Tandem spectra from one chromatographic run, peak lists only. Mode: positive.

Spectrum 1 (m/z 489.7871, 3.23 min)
173.1276/33
174.1328/10
201.1256/20
226.1197/30
229.1543/43
326.2090/100
327.2092/11
340.1563/32
340.1909/9
453.2489/18

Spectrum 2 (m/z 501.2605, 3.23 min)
173.1292/14
201.1268/10
213.0902/12
215.1439/6
230.1132/100
231.1215/7
340.1638/6
348.1841/9
362.1477/6
461.2481/6

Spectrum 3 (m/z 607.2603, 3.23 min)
166.0694/10
175.1103/9
225.1028/7
233.1335/7
234.1064/11
235.1394/9
299.1244/7
604.3528/10
605.3503/12
607.2587/100

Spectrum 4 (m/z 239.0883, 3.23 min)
97.9867/14
239.0890/100

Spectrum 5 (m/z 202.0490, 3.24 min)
124.1092/10
142.9517/10
144.0648/12
162.0374/10
177.9726/6
202.0466/100

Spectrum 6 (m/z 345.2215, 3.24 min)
87.1008/13
110.0721/38
111.0755/10
116.0679/12
184.1613/8
223.1555/35
229.1552/100
230.1574/16
251.1497/87
252.1490/10

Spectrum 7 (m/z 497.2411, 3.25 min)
116.0700/100
137.0762/39
148.0810/38
172.1035/32
173.1232/31
230.0738/76
233.1190/31
261.1232/34
340.1681/36
376.1953/43

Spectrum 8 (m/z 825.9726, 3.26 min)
184.1020/9
229.1624/9
242.1176/7
245.8954/8
349.9427/7
428.8962/8
469.9152/7
677.9733/10
693.9464/13
825.9615/100

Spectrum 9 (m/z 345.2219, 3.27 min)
110.0712/13
178.1396/8
206.1333/6
223.1566/21
229.1545/100
230.1621/20
251.1534/42
319.2120/8

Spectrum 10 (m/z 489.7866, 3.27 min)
120.0820/7
201.1226/17
203.1060/8
225.0958/7
229.1565/28
326.2108/100
327.2119/17
340.1635/26
426.2570/7
453.2467/17

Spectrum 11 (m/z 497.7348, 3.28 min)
87.0542/22
116.0724/100
120.0631/24
125.0612/20
136.0772/25
201.1247/38
229.1507/21
233.1416/25
283.1336/23
326.2018/65

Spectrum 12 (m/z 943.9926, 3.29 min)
278.9550/10
321.1371/13
341.1583/16
395.2311/18
472.1008/13
473.2289/12
497.3318/10
732.3461/9
940.5669/10
943.9940/100

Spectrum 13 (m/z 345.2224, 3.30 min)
110.0738/23
168.9965/12
206.1212/14
223.1583/20
229.1551/100
230.1709/15
251.0619/12
251.1527/83
327.0198/12
330.1998/12

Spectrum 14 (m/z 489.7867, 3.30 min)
116.0691/11
173.1251/30
201.1196/12
229.1542/45
244.1273/17
326.2082/100
327.2108/30
340.1620/19
453.2584/20
454.2516/13

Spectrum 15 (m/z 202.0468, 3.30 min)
113.0678/14
132.9682/5
142.9487/11
159.9706/12
174.0887/9
202.0472/100

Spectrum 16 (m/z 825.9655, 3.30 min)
248.8737/6
299.9242/6
357.9063/6
449.9488/7
469.9303/6
493.7088/6
581.9251/6
581.9567/6
693.9363/8
825.9636/100

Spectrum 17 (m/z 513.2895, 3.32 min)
171.1506/15
199.1438/25
217.1308/9
245.1142/100
246.1202/10
342.1878/4
455.2670/6

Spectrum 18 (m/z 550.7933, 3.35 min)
213.0883/9
217.1299/8
230.1145/100
231.1152/10
235.1443/11
245.1290/9
252.1300/7
263.1440/10
337.2237/18
365.2213/10

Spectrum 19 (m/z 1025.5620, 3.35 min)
245.1235/50
427.2613/25
455.2641/31
555.3408/18
583.3301/21
781.4731/19
827.4362/61
828.4337/26
1023.6174/15
1025.5754/100

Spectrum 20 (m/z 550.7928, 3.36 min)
183.1507/10
230.1133/100
231.1137/10
235.1412/9
245.1294/10
263.1397/12
337.2234/9
365.2117/7
365.2266/8
507.2628/9

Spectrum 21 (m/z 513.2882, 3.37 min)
101.0674/14
171.1461/9
199.1373/21
200.1406/11
218.1459/9
245.1142/100
246.0856/10
246.1124/12
330.2261/13
373.1691/11

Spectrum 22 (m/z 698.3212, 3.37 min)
141.0945/42
217.0777/24
229.1227/32
229.1556/100
428.2149/36
462.2276/39
463.2247/35
538.1827/23
555.2499/33
575.1152/23

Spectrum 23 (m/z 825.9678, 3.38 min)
228.9116/8
245.1087/9
263.8987/10
469.9174/14
517.2167/8
678.9575/8
690.2353/9
693.9251/10
693.9731/8
825.9658/100

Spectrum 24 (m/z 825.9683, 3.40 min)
247.8891/7
263.9064/17
335.9139/9
337.8981/8
469.9134/7
571.9821/8
581.9385/8
693.9415/12
695.9667/7
825.9724/100

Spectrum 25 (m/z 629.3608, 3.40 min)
117.0666/28
154.9805/23
183.1450/57
187.0950/22
226.1115/28
231.1159/22
240.1439/28
284.1429/34
328.2217/52
629.3666/100

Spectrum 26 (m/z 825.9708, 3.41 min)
245.8924/6
263.8994/5
337.9028/7
359.9063/6
442.2081/5
581.9427/7
583.9582/5
693.9453/12
695.9428/5
825.9698/100

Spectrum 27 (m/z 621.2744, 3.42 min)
245.9383/14
311.9513/9
324.1207/11
360.1962/11
405.2334/9
476.0021/13
477.9883/14
539.9976/26
558.0198/10
621.2786/100

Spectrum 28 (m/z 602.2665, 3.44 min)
116.0711/33
215.0832/27
217.1329/53
231.1161/30
245.1317/31
360.1937/37
459.2014/33
487.2112/45
488.1955/31
602.2630/100

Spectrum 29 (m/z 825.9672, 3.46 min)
263.9102/10
265.8978/10
300.1887/12
358.8901/17
447.9340/13
469.9137/11
581.9316/24
693.9573/19
695.9376/15
825.9598/100

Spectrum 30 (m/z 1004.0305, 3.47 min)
378.1898/12
401.2158/12
501.2804/17
691.3761/13
755.1307/11
899.2076/19
923.0601/15
943.9919/100
944.9852/23
1001.5121/18

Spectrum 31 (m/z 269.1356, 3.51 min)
174.7978/5
246.9698/15
252.2101/17
253.1451/11
263.9794/12
267.1231/16
269.1368/100

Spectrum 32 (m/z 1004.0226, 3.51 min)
302.1767/21
359.9843/19
360.2025/16
376.1985/20
436.2213/20
472.2778/19
552.3635/25
943.9359/27
944.0003/100
944.9817/34

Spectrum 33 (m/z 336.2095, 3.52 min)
120.0807/100
121.0895/8
132.1016/63
167.1156/11
171.1485/58
199.1449/19
217.1299/13
245.1348/11
279.1711/14
294.1811/9

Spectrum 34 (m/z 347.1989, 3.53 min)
132.1027/19
169.1423/9
171.1471/100
199.1450/32
202.1572/10
217.0530/8
217.0792/8
279.1731/8
285.1113/13
294.1740/17

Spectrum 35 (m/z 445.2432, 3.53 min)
229.1556/33
230.1519/35
235.1449/100
236.1477/30
245.1229/23
246.1272/24
263.1375/88
286.1843/22
383.2266/77
399.2046/55

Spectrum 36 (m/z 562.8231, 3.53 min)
118.0875/20
171.1488/18
199.1422/49
217.1372/14
227.1038/27
229.1183/21
342.1826/26
344.1820/100
345.1843/23
455.2665/19

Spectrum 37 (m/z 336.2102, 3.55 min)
86.0961/28
98.0582/16
120.0792/73
132.1026/100
171.1484/38
195.1133/41
199.1426/48
217.1323/18
279.1730/24
314.1835/17

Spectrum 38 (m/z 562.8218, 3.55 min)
118.0881/25
171.1494/30
199.1073/18
199.1438/51
227.1036/29
229.1173/14
326.1689/13
344.1830/100
345.1874/17
455.2641/16

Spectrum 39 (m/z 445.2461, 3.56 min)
218.1424/23
229.1562/63
235.1429/100
245.1311/40
246.1414/21
263.1384/71
326.1540/20
383.2360/33
384.2259/23
399.2049/21

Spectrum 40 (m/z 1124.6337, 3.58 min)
249.0054/24
342.1815/31
455.2408/28
459.2770/19
583.3240/63
584.3405/30
926.4721/34
926.5193/71
966.5626/21
1124.6288/100

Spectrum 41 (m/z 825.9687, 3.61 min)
245.8930/11
337.8886/9
366.9613/7
397.6551/9
467.9208/8
470.9099/9
581.9308/8
693.9471/13
695.9531/7
825.9738/100

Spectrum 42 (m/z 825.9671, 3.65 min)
238.9586/5
245.8861/6
250.9119/4
337.9011/6
341.9191/4
470.9320/5
677.0174/5
693.9534/5
693.9836/4
825.9714/100

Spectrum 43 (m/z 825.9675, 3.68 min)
181.1349/6
229.1446/6
250.9086/6
266.8820/13
266.9164/7
299.9423/5
315.8948/5
350.0986/8
363.1116/6
825.9707/100

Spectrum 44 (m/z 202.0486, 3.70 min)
190.0439/12
202.0461/100

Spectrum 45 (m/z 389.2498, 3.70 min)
86.0957/9
132.1034/8
149.0202/9
167.0330/8
244.2050/10
261.1537/6
327.2306/6
348.9916/7
367.9290/9
389.2501/100

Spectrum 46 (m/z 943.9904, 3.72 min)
223.1487/12
278.1285/9
292.0945/14
378.1666/11
406.8764/10
434.8622/11
641.2773/12
697.9506/10
766.1687/14
943.9980/100

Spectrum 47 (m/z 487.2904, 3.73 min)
215.1400/60
216.1414/20
245.1249/15
273.1617/44
285.1823/16
317.1809/14
374.2047/29
439.1961/13
441.2710/29
487.2975/100

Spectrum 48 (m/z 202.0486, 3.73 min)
143.9792/15
202.0494/100

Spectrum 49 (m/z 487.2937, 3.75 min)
91.0557/28
188.1321/24
215.1407/49
313.2008/26
334.1033/26
360.1954/25
374.2168/47
375.2081/30
397.1451/26
487.3008/100

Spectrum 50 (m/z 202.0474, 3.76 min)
105.0709/3
123.0430/4
202.0497/100

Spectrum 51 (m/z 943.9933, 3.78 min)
179.0357/12
292.1044/11
341.2138/10
344.1823/10
439.4932/14
566.9553/8
735.2941/10
818.8582/10
838.9044/10
943.9963/100

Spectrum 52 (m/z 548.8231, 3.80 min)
169.1340/18
279.1667/9
296.2012/9
342.1795/8
376.2218/16
377.2317/8
473.2763/100
474.2837/36
507.2959/8
525.3032/9

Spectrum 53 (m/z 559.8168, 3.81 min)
101.0710/51
169.1354/31
184.1130/77
197.1257/44
202.1236/44
230.1111/100
473.2748/71
495.1575/36
495.2693/56
497.2719/35

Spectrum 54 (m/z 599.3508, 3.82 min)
230.1084/14
275.1205/13
297.1961/19
325.2080/12
342.1824/13
379.2426/18
467.2463/15
473.2799/100
474.2777/27
572.3490/30

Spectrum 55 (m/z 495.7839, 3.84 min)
132.1023/50
169.1317/24
171.1061/22
199.1081/42
308.6772/22
357.2105/23
382.1848/33
389.2557/26
397.2437/21
495.7859/100

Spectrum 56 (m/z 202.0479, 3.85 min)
159.9417/6
164.9086/16
182.9844/12
202.0461/100

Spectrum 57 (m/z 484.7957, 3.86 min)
132.1007/100
171.1084/14
197.1301/17
279.1729/24
297.1878/15
298.1815/22
342.1818/19
345.7203/14
397.2410/22
473.2752/45

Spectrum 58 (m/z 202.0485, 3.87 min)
160.9552/12
178.9849/7
202.0514/100

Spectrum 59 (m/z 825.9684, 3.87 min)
185.0657/7
245.8899/7
246.8956/7
256.9198/7
261.9034/10
318.8914/7
449.9135/12
581.9314/12
693.9594/15
825.9681/100

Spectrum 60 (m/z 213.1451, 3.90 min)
143.9924/7
145.1220/22
149.9469/10
155.0725/26
170.0038/20
172.9520/19
172.9895/15
213.1432/100

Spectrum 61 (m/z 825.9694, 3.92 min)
226.1289/7
229.9224/9
246.9264/7
248.9153/6
263.1436/6
409.1739/6
431.9530/9
581.9227/6
767.4199/6
825.9667/100

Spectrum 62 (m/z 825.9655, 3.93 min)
228.9094/7
229.1464/6
245.1256/19
245.8907/7
553.9539/6
579.9433/6
581.9279/7
693.9432/8
822.0087/6
825.9683/100

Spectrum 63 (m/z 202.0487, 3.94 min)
95.0810/10
167.0521/9
177.9796/8
180.0469/6
202.0473/100

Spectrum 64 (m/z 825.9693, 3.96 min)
229.0945/8
236.9657/9
360.1882/8
417.1750/7
579.9416/8
635.2805/8
636.2695/8
693.9440/11
761.0935/7
825.9680/100

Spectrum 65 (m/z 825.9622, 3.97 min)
247.9307/7
266.8781/8
271.1261/7
293.8875/9
330.1788/9
337.9010/14
471.9281/7
581.9423/14
693.9591/7
825.9653/100

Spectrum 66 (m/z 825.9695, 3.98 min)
191.0350/8
243.0784/9
245.8946/22
255.1318/7
282.0505/7
358.8606/7
469.9221/8
693.9651/11
772.1899/9
825.9660/100

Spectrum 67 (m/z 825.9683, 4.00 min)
248.9117/8
254.9254/7
266.8818/8
337.8840/8
392.2338/8
469.9268/10
582.8269/8
693.9373/10
693.9739/11
825.9637/100

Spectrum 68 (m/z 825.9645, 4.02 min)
203.0538/6
205.0498/10
245.8924/14
263.9040/13
339.8990/7
583.9301/7
660.7736/6
693.9447/13
822.4783/6
825.9703/100

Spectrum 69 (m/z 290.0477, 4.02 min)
162.0000/65
178.9308/100
183.1350/46
216.1021/21
229.0238/26
238.2133/26
244.0034/41
244.0321/47
245.0396/62
271.0968/49

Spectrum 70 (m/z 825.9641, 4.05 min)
245.8869/10
263.9059/12
357.9100/16
431.1001/10
495.3188/11
509.3111/10
581.0102/11
693.9405/17
695.9403/11
825.9662/100

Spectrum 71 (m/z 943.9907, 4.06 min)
227.1101/10
249.1442/7
355.1419/8
409.2451/9
540.2487/10
550.9385/11
651.2943/9
718.3461/7
892.2739/8
943.9913/100

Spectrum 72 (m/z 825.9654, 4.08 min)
228.1295/9
245.1299/9
263.9041/15
265.9079/10
267.8947/10
469.9190/14
471.9096/9
693.9348/20
823.4734/9
825.9636/100

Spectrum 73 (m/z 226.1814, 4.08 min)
163.1087/5
226.1797/100

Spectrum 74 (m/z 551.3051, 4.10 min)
132.1049/42
133.9712/40
169.1377/41
211.1479/49
212.1351/36
409.2073/47
473.2632/42
495.2490/50
508.2719/100
509.2685/44

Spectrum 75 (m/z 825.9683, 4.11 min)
236.9538/11
245.8957/17
263.9009/14
322.2927/10
338.9033/11
342.0500/12
582.9227/13
693.9510/10
822.0386/12
825.9636/100

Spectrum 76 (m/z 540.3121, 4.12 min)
132.0986/49
133.1064/33
169.1373/66
197.1267/64
245.1293/42
279.1675/36
342.1851/33
395.2610/62
473.2798/100
508.2784/99

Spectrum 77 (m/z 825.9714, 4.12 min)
258.9695/8
289.9514/8
300.0999/13
357.9070/13
562.6546/8
581.9355/11
582.9159/9
693.9576/12
694.9464/9
825.9724/100

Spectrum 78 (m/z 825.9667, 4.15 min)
231.0957/7
243.0812/8
257.9142/6
273.9131/6
335.8940/6
353.1972/7
355.9120/7
693.9556/8
695.9609/10
825.9625/100

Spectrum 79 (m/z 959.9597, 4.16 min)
235.1162/34
424.4742/23
480.4844/32
619.9524/25
626.2953/25
796.4714/26
816.8951/35
873.7244/29
899.8632/24
957.9786/100

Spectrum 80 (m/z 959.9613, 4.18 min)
189.1588/26
341.1555/18
424.4897/19
433.9387/23
480.9867/20
676.3353/21
677.9692/23
871.4331/19
895.9114/19
957.9802/100

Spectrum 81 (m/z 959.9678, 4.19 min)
155.0664/26
173.0813/25
425.4283/25
455.7496/21
488.2038/25
602.9575/21
886.7600/21
903.0334/23
957.9802/85
959.9545/100

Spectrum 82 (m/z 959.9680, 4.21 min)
313.8972/44
345.1717/32
369.0135/51
404.8585/34
602.9252/31
858.2527/32
911.5610/36
941.0152/32
951.6215/32
957.9803/100

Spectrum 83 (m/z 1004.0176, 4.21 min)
80.9429/16
113.0606/18
143.1166/15
185.0762/16
293.0589/12
429.1819/14
509.2672/15
943.9197/13
943.9952/100
944.9706/38

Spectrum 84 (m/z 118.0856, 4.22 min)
118.0831/100
118.1216/26
118.1414/4

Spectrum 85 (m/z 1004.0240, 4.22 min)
131.0565/13
187.1013/15
538.8842/13
611.9227/12
697.0866/12
727.6903/13
764.3806/11
943.9095/11
943.9882/100
945.0071/47

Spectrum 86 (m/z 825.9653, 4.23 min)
245.8980/5
263.9159/5
354.8990/4
375.9116/4
387.2543/4
430.8105/4
540.2621/4
673.9520/4
677.9665/4
825.9654/100

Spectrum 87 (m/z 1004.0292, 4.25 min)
97.0592/9
454.9230/6
490.9170/5
710.8831/7
876.4286/6
943.9887/100
944.8126/9
944.9982/19
946.0128/13
960.7104/7

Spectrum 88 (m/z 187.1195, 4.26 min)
100.8513/5
112.0522/12
162.9910/14
181.9510/11
187.1203/100

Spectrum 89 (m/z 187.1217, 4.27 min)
109.0736/18
163.1139/12
187.1216/100

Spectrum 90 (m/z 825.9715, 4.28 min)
245.8913/11
337.9024/8
344.9584/10
356.8900/13
556.6992/9
581.9332/17
583.9330/9
822.0356/8
823.0069/8
825.9647/100

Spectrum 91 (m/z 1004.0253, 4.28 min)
82.9396/16
197.0789/20
329.1852/16
436.9583/15
502.2367/15
936.4662/23
943.9201/18
944.0035/100
944.9832/26
946.0135/23

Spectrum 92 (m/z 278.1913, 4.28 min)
105.0552/8
117.0752/5
149.0219/6
155.0843/9
191.0862/8
204.0951/10
218.1087/14
219.1124/6
233.1328/30
278.1928/100

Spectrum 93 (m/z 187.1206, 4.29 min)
159.9648/11
163.1181/27
163.9447/9
173.1141/8
181.9553/10
182.9549/12
187.1201/100

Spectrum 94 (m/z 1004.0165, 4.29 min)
213.1128/23
237.1576/27
295.0528/22
501.2119/17
532.6409/14
643.1838/17
943.9163/23
943.9988/100
944.9897/41
945.9965/27

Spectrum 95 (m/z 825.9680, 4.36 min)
226.9147/11
245.8862/13
264.8993/9
321.9247/9
339.8994/9
359.8902/9
469.9025/9
471.9225/8
695.9403/9
825.9758/100

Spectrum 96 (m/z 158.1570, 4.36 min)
102.0969/100

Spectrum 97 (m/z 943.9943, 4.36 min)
155.0568/6
257.0400/6
265.0536/8
279.1388/5
332.1504/5
424.9899/6
491.1815/7
495.1367/6
663.7628/5
943.9937/100

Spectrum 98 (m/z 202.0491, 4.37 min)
143.9750/10
156.1053/12
161.9977/14
177.9776/9
202.0486/100

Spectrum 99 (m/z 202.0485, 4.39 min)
96.0957/2
127.1063/2
174.1847/5
178.9792/10
180.0245/9
202.0482/100

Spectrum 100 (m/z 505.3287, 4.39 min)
134.9968/18
181.0810/15
231.0884/12
253.1290/12
289.0710/9
344.2034/12
441.9529/9
497.2056/13
502.1829/11
505.3327/100

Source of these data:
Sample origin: Staphylococcus aureus
Acquired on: maXis
Study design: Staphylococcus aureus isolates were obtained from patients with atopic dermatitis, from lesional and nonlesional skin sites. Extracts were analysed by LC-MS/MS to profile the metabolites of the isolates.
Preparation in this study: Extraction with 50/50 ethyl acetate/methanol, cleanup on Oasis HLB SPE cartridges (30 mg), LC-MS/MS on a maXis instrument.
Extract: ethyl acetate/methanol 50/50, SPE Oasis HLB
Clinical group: atopic dermatitis
Material: bacterial isolate extract
Data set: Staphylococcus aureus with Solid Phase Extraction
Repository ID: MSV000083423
